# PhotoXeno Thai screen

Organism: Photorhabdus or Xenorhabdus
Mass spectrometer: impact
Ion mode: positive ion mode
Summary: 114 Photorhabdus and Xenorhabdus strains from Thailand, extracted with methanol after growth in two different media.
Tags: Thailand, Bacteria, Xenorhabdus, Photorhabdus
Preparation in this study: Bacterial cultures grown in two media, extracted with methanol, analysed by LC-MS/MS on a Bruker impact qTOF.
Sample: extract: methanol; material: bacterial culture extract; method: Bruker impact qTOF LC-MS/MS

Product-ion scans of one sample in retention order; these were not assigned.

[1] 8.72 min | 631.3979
99.080/2.7
102.066/16.9
117.090/4.4
124.080/14.0
133.086/23.3
144.077/5.3
146.093/6.8
155.099/3.2
157.122/2.1
166.090/5.2
168.106/3.4
177.113/9.9
188.103/2.0
210.116/2.4
221.138/2.1
327.196/100.0
328.200/17.5
329.195/4.7

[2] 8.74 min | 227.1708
97.968/36.7
101.070/100.0
114.971/36.0
115.053/32.7
120.939/34.7
125.067/26.7
127.087/22.0
127.972/21.3
128.061/24.0
128.951/23.3
134.957/24.7
137.063/22.0
147.012/21.3
153.101/24.0
175.147/30.7
181.094/46.0
202.078/28.0
227.174/30.0

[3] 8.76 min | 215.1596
103.054/18.4
105.042/9.1
107.048/100.0
108.052/7.5
115.054/13.8
121.028/7.2
128.062/18.0
129.069/11.7
135.043/40.0
141.069/15.9
151.053/12.0
152.062/59.8
153.066/12.7
165.070/82.6
166.076/29.1
167.085/20.0
176.062/21.6
177.069/12.2

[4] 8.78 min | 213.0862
103.053/26.6
104.060/7.6
107.048/100.0
108.051/8.8
115.053/11.1
121.029/7.1
128.062/14.2
135.044/37.1
141.069/11.4
151.054/9.4
152.062/52.5
153.066/7.8
165.070/64.3
166.076/19.9
167.085/19.6
176.062/16.7
177.069/15.5
213.090/10.2

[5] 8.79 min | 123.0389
123.042/100.0

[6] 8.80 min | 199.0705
98.058/15.1
106.991/22.2
115.053/13.8
127.053/20.2
128.062/48.7
129.069/13.8
141.071/19.3
151.052/12.7
152.061/100.0
153.066/61.6
154.072/19.6
155.059/13.5
155.089/12.7
165.070/88.4
169.132/13.1
181.064/33.8
197.127/12.7
199.071/13.3

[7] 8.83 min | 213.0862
103.053/23.4
107.048/100.0
108.052/6.5
109.028/6.7
115.053/12.0
121.028/7.9
128.061/14.5
135.043/41.6
141.069/8.4
151.054/9.0
152.061/58.6
153.066/7.0
165.070/58.2
166.077/20.8
167.085/22.7
176.062/18.3
177.069/10.6
194.072/6.2

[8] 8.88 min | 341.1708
103.054/44.0
105.070/35.8
134.957/46.8
155.086/45.8
157.013/38.5
195.084/35.8
199.021/41.3
220.087/38.5
227.034/52.3
255.065/54.1
266.061/100.0
267.065/35.8
272.033/33.0
274.162/34.9
287.056/37.6
301.066/33.0
315.054/46.8
330.073/33.9

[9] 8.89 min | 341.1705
111.005/28.0
120.001/25.0
134.956/40.9
155.024/29.5
170.179/25.8
204.093/34.8
214.009/31.0
220.087/60.6
231.977/24.2
245.064/24.2
254.069/26.5
266.062/100.0
267.066/40.1
272.027/31.8
301.066/78.8
315.051/50.0
338.173/45.4
339.178/43.9

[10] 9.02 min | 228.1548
109.100/17.1
115.053/10.4
117.070/23.8
125.003/10.6
127.110/20.3
133.101/8.9
134.930/9.4
136.993/10.9
152.143/100.0
153.147/28.7
157.006/22.3
160.011/11.9
162.012/12.4
169.045/9.2
182.154/58.4
183.158/16.8
202.073/11.9
218.993/9.2

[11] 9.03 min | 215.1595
98.058/47.8
103.054/15.3
107.049/19.3
108.052/30.5
115.054/59.9
117.067/14.5
121.065/21.7
123.043/36.9
125.965/19.7
131.019/18.9
135.047/20.9
138.127/24.9
147.020/15.7
152.011/16.1
165.069/25.7
170.100/17.7
191.085/100.0
205.076/14.1

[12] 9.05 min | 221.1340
101.920/12.5
103.975/11.4
105.067/11.1
107.049/12.9
109.099/14.6
127.055/11.1
128.924/10.7
129.094/11.4
133.055/11.8
134.956/22.9
144.022/10.7
155.953/15.0
163.033/11.1
170.117/11.1
189.067/17.1
191.086/100.0
193.097/16.8
205.063/11.8

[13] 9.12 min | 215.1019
98.059/74.7
101.002/21.2
114.090/52.9
115.052/22.4
123.011/17.1
123.042/23.5
138.130/17.7
141.070/33.5
145.099/17.7
146.060/18.2
152.062/22.4
165.067/17.1
170.097/25.3
177.067/24.7
189.070/19.4
191.086/100.0
211.141/37.6
213.075/20.0

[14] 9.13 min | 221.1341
104.929/20.4
107.084/15.1
115.051/17.1
119.960/14.3
121.064/28.2
126.994/14.7
134.957/19.6
144.001/14.3
149.022/26.5
165.068/19.2
166.071/13.9
169.990/18.8
177.019/15.5
190.080/17.1
191.084/100.0
192.094/36.7
202.073/13.5
204.096/15.5

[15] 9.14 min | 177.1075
101.001/100.0
101.948/13.5
102.998/15.3
103.055/12.7
107.000/10.9
107.058/11.8
109.075/10.5
115.057/31.0
117.069/23.1
120.074/15.7
129.067/22.3
130.068/14.0
132.004/11.8
135.089/13.5
136.088/12.7
144.088/14.8
152.962/10.9
162.016/14.8

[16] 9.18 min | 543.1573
102.067/6.7
107.048/12.2
117.091/3.4
119.085/39.3
120.089/4.1
124.080/10.4
129.069/7.3
131.117/3.1
132.056/7.1
133.085/14.5
144.076/5.1
145.063/2.6
146.093/4.2
147.080/100.0
148.083/11.4
157.065/34.3
158.067/3.6
177.111/5.9

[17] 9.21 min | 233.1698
105.043/21.9
105.942/21.9
115.054/60.3
117.913/22.6
120.990/26.7
123.004/28.8
128.065/21.9
141.070/100.0
155.085/28.8
157.089/21.2
168.089/28.1
169.101/61.6
170.105/26.0
178.077/28.8
181.095/24.0
191.084/43.1
192.095/39.0
220.090/51.4

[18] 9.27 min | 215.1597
103.052/4.1
107.048/18.0
121.028/3.3
130.975/2.9
134.955/2.8
135.043/32.3
158.190/100.0
159.194/9.5
165.071/5.2
167.086/7.4
177.069/3.5
191.087/4.6
192.094/8.0
195.078/5.7
211.144/11.1
212.147/9.8
213.091/52.7
213.146/2.8

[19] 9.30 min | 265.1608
103.054/5.9
107.049/33.0
108.052/6.1
121.027/10.5
123.043/6.1
129.069/8.5
135.043/78.9
152.062/22.3
165.069/16.2
166.077/6.6
167.086/17.1
176.061/5.6
177.070/14.1
191.086/5.9
195.081/17.1
213.091/100.0
214.094/7.0
239.107/8.3

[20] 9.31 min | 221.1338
97.946/20.8
101.949/20.8
103.923/43.6
115.054/20.8
118.947/100.0
120.043/20.8
121.041/22.8
134.956/51.0
135.043/22.1
136.953/22.8
143.066/24.8
149.023/26.2
171.042/23.5
187.007/21.5
189.070/30.2
190.997/32.2
191.085/81.2
192.089/69.8

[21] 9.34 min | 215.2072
95.084/52.8
98.059/49.0
100.071/22.6
101.007/22.0
105.958/23.9
117.067/25.8
130.944/28.3
134.976/21.4
135.042/24.5
139.132/27.7
141.070/23.3
143.999/21.4
157.065/22.0
165.072/32.1
172.208/32.7
189.069/43.4
191.086/100.0
192.093/30.2

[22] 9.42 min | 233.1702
100.903/100.0
101.004/21.6
102.020/17.0
107.009/23.4
113.964/33.3
115.055/15.8
115.937/14.6
123.075/17.0
125.074/21.6
126.022/14.0
129.041/19.9
131.080/18.1
151.002/13.5
153.961/18.1
181.098/36.8
191.085/33.9
192.092/33.9
220.086/17.5

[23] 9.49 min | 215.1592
98.061/21.1
105.066/18.6
106.031/10.7
114.090/11.8
115.053/13.6
116.057/11.4
120.079/21.1
128.059/23.9
134.956/20.0
138.127/19.3
139.151/13.9
145.102/11.8
166.919/11.1
190.079/11.8
191.086/100.0
192.094/11.4
200.083/11.1
205.102/13.6

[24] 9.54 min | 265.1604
95.084/31.6
97.967/25.2
103.056/26.4
105.043/21.3
107.049/21.3
110.018/20.0
118.919/20.0
128.061/19.4
133.948/19.4
136.039/20.0
136.931/24.5
144.081/27.1
152.068/47.8
191.086/45.2
192.094/100.0
193.097/27.1
220.090/21.9
223.130/26.4

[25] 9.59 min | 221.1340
97.028/15.7
103.054/26.3
115.051/27.8
117.070/25.8
120.920/17.2
134.955/36.9
135.043/16.7
138.995/16.2
142.953/23.2
153.899/22.7
165.065/20.2
191.000/69.7
191.086/100.0
192.092/41.4
204.093/20.7
207.033/44.4
208.032/26.3
209.012/42.4

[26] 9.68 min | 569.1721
102.066/25.8
107.048/6.8
117.091/9.0
119.085/46.9
124.080/23.4
133.086/33.6
144.076/7.1
145.064/5.5
146.093/11.9
147.080/100.0
148.083/9.1
155.085/69.7
156.088/6.4
165.069/5.5
166.090/6.8
177.111/13.4
183.080/85.1
184.085/10.2

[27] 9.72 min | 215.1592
103.052/23.3
107.061/12.3
115.055/61.1
116.060/18.9
116.966/12.3
117.069/100.0
128.063/34.9
129.070/21.3
131.086/25.2
134.976/14.0
143.083/18.3
144.096/14.0
154.076/19.9
158.074/12.3
165.068/27.2
190.077/11.6
191.085/44.8
192.093/17.6

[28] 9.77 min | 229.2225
172.206/100.0
173.210/10.5
181.102/2.5

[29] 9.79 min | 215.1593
105.069/24.0
113.003/21.2
114.091/41.3
115.054/24.6
117.067/45.2
128.061/40.2
142.038/20.1
143.085/25.1
154.075/49.7
155.036/19.0
155.060/32.4
165.068/24.0
190.081/21.8
191.087/100.0
192.094/54.7
194.157/23.5
198.094/24.0
203.088/19.6

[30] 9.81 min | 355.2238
101.022/4.3
107.047/5.2
109.065/4.4
149.052/4.8
151.001/6.8
156.975/4.3
158.965/5.5
192.094/4.4
213.120/4.4
220.090/15.0
221.052/4.8
228.926/4.8
237.059/4.8
282.285/7.4
296.055/4.6
306.134/4.4
352.218/5.7
355.227/100.0
